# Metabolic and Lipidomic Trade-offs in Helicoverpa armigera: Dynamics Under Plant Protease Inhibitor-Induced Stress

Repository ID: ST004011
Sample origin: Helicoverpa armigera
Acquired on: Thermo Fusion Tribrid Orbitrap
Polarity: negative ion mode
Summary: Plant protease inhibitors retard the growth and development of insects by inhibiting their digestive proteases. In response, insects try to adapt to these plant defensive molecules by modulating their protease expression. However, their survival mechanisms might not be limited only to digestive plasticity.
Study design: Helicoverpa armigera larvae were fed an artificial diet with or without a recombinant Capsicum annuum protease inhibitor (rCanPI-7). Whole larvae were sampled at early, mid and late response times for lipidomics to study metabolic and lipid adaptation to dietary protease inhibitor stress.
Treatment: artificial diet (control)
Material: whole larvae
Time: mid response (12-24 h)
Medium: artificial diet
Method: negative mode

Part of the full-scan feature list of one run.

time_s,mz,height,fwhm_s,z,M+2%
113,583.2897,1.2e4,20,-,-
113,1175.4797,1.2e4,16,-,-
113,898.5201,1.1e4,9,-,-
113,534.2200,1.0e4,21,-,-
113,622.1945,1.0e4,21,-,-
113,440.2389,9.4e3,11,-,-
115,678.2263,9.1e4,32,1,6
115,575.2613,3.3e4,18,1,-
115,491.2354,3.3e4,14,-,-
115,694.2006,2.3e4,32,1,-
115,425.2513,1.6e4,18,-,-
115,762.1880,1.3e4,32,-,-
115,559.2418,1.3e4,21,-,-
115,465.3230,1.2e4,65,-,-
117,271.2282,6.7e4,20,1,-
117,740.1973,2.5e4,20,-,-
117,435.2486,1.9e4,14,-,-
117,808.1845,1.4e4,21,-,-
117,668.1977,1.3e4,21,-,-
117,283.2283,1.3e4,23,-,-
117,485.2798,1.2e4,7,-,-
117,662.2110,1.2e4,12,-,-
117,407.2573,1.1e4,28,-,-
117,397.2714,1.1e4,12,-,-
119,393.2764,8.6e4,14,1,-
119,402.2419,2.7e4,14,1,-
119,548.3001,2.5e4,20,-,-
119,814.2014,2.0e4,18,1,-
119,578.2277,1.6e4,25,-,-
119,967.5807,1.2e4,9,-,-
119,503.2362,9.4e3,11,-,-
120,606.3038,8.1e4,16,1,-
120,666.0609,7.5e4,18,1,8
120,341.2700,6.6e4,14,1,-
120,405.2419,5.9e4,14,1,35
120,746.2139,3.8e4,25,1,-
120,621.3056,2.5e4,21,1,-
120,860.4689,1.5e4,16,1,-
120,379.2106,9.8e3,11,-,-
120,800.4551,9.7e3,14,-,-
120,788.5464,9.7e3,9,-,-
122,591.4642,3.4e4,11,1,-
122,395.1538,3.4e4,14,1,-
122,674.2910,3.1e4,14,-,-
122,549.2846,2.5e4,12,1,29
122,499.1908,2.1e4,16,-,-
122,341.2336,1.7e4,16,-,-
122,425.1865,1.6e4,12,-,-
122,379.1898,1.6e4,12,-,-
122,613.4462,1.5e4,9,1,-
122,361.1675,1.1e4,11,-,-
122,337.1848,1.1e4,18,-,-
122,493.1740,1.0e4,11,-,-
124,431.2031,7.3e4,12,1,-
124,394.1458,4.7e4,18,-,-
124,515.2901,3.7e4,16,1,-
124,378.1510,3.7e4,28,-,-
124,440.1511,3.5e4,16,1,-
124,310.9312,2.1e4,12,-,-
124,381.2650,1.7e4,14,-,-
124,627.3007,1.6e4,11,-,-
124,445.2604,1.3e4,32,-,-
124,447.1773,1.3e4,12,-,-
124,567.1784,1.3e4,11,-,-
124,350.1557,1.2e4,11,-,-
124,528.2868,1.2e4,12,-,-
126,638.3319,3.7e4,16,1,-
126,364.2497,1.5e4,14,-,-
126,416.2924,1.5e4,12,-,-
126,546.2846,1.4e4,16,-,-
126,742.2787,1.2e4,12,-,-
126,707.2654,1.2e4,9,-,-
126,561.1615,1.1e4,11,-,-
126,424.1566,1.1e4,11,-,-
128,449.2639,5.9e4,9,-,-
128,316.9481,4.7e4,11,-,-
128,248.9607,3.5e4,12,-,-
128,621.4384,3.2e4,35,1,-
128,384.9357,3.1e4,12,-,-
128,378.9188,3.0e4,11,-,-
128,438.1356,2.9e4,12,-,-
128,517.2516,2.8e4,7,-,-
128,393.1380,2.6e4,12,-,-
128,529.1471,2.6e4,9,-,-
128,406.2358,2.6e4,19,-,-
128,452.9232,2.1e4,11,-,-
128,394.8915,1.9e4,14,-,-
128,586.2388,1.8e4,11,-,-
128,422.1408,1.8e4,12,-,-
128,507.3259,1.5e4,16,-,-
128,537.3355,1.3e4,9,-,-
128,260.8740,1.3e4,16,-,-
128,723.3817,1.3e4,9,-,-
128,623.4545,1.1e4,32,-,-
128,383.1432,1.0e4,7,-,-
129,529.2813,2.6e4,9,1,-
129,500.2794,2.6e4,23,-,-
129,314.2343,2.2e4,14,-,-
129,588.3323,2.1e4,26,1,-
129,609.3252,1.4e4,9,-,-
133,578.3115,2.1e4,30,-,-
133,299.2232,9.4e3,25,-,-
135,694.2911,8.2e4,16,1,-
135,648.2950,7.3e4,16,1,-
135,844.5201,6.9e4,12,1,-
135,814.5639,4.5e4,11,-,-
135,993.5988,3.8e4,11,-,-
135,1039.6038,3.2e4,11,-,-
135,606.3421,2.9e4,11,-,-
135,619.4232,2.6e4,35,1,-
135,438.2635,2.4e4,23,-,-
135,900.6108,2.4e4,11,-,-
135,1045.6500,2.3e4,7,-,-
135,609.3632,2.2e4,18,-,-
135,568.3237,2.1e4,18,-,-
135,710.2631,1.9e4,16,-,-
135,1079.5764,1.9e4,19,-,-
135,564.4245,1.9e4,23,-,-
135,712.2628,1.8e4,11,-,-
135,564.2593,1.7e4,14,-,-
136,560.3761,8.0e4,11,-,-
136,473.2109,5.5e4,12,-,-
136,479.3816,5.3e4,14,1,-
136,858.5649,4.6e4,11,1,-
136,594.3442,3.0e4,11,-,-
136,476.3414,2.5e4,21,-,-
136,1073.6382,2.4e4,11,1,29
138,477.2992,7.5e4,12,-,-
138,1116.6408,6.7e4,11,1,29
138,477.2525,6.3e4,5,-,-
138,565.3719,4.6e4,14,-,-
138,1074.5942,4.0e4,21,1,-
138,602.3211,3.2e4,12,-,-
138,608.3577,3.1e4,18,-,-
138,631.3495,3.1e4,16,1,-
138,770.4655,2.6e4,11,1,-
138,599.3243,2.6e4,14,-,-
138,802.4734,2.5e4,12,1,-
138,576.2052,2.1e4,35,-,-
138,616.2940,1.7e4,34,-,-
138,613.3411,1.6e4,11,-,-
138,997.5595,1.6e4,16,1,-
138,1114.6254,1.3e4,11,-,-
138,1015.6034,1.3e4,11,-,-
138,951.5518,1.2e4,14,-,-
138,248.9032,1.0e4,14,-,-
138,270.9163,9.7e3,9,-,-
138,679.3158,9.6e3,23,-,-
140,561.3615,1.9e4,16,-,-
140,564.1987,1.8e4,19,-,-
140,476.1759,1.6e4,19,-,-
140,474.1996,1.2e4,18,-,-
140,564.4549,1.2e4,21,-,-
140,636.3534,1.1e4,11,-,-
142,564.3827,5.1e4,19,-,-
142,483.2741,3.3e4,30,1,-
142,816.5791,2.7e4,11,-,-
142,476.3568,1.9e4,19,-,-
142,1125.5728,1.3e4,35,1,-
142,622.2100,1.1e4,12,-,-
143,1041.6205,8.7e4,14,1,22
143,476.3156,6.8e4,23,-,-
143,999.5738,6.0e4,25,1,19
143,476.3205,5.1e4,28,-,-
143,846.5657,3.1e4,14,1,-
143,614.3471,1.3e4,14,-,-
143,987.6711,1.2e4,11,-,-
145,407.2744,8.7e4,12,-,-
145,468.3362,6.4e4,14,1,-
145,930.5876,2.7e4,18,1,-
145,564.3974,2.5e4,28,-,-
145,476.3270,2.3e4,16,-,-
145,426.2700,2.2e4,16,1,-
145,855.5716,1.9e4,5,-,-
145,476.3830,1.5e4,14,-,-
145,476.3930,1.1e4,16,-,-
145,781.5207,1.0e4,32,-,-
147,485.3042,6.1e4,30,1,-
147,1004.6199,5.6e4,19,1,24
147,407.3182,3.9e4,14,1,-
147,533.3378,3.3e4,14,1,-
147,777.5785,2.9e4,7,1,-
147,485.3101,2.7e4,34,-,-
147,733.4868,2.7e4,11,-,-
147,701.4778,2.1e4,12,1,-
147,476.3354,1.9e4,14,-,-
147,508.2209,1.7e4,11,-,-
147,469.2511,1.6e4,30,-,-
147,505.2605,1.5e4,26,-,-
147,479.3739,1.5e4,14,-,-
147,491.2550,1.2e4,27,-,-
149,783.5373,8.0e4,20,1,14
149,507.2180,7.4e4,12,1,-
149,596.3360,6.8e4,16,1,-
149,962.5729,6.6e4,16,1,-
149,567.2725,6.5e4,11,1,-
149,906.5629,5.8e4,23,1,-
149,492.3095,5.5e4,12,1,-
149,994.6163,4.9e4,20,-,-
149,408.3068,3.9e4,16,-,-
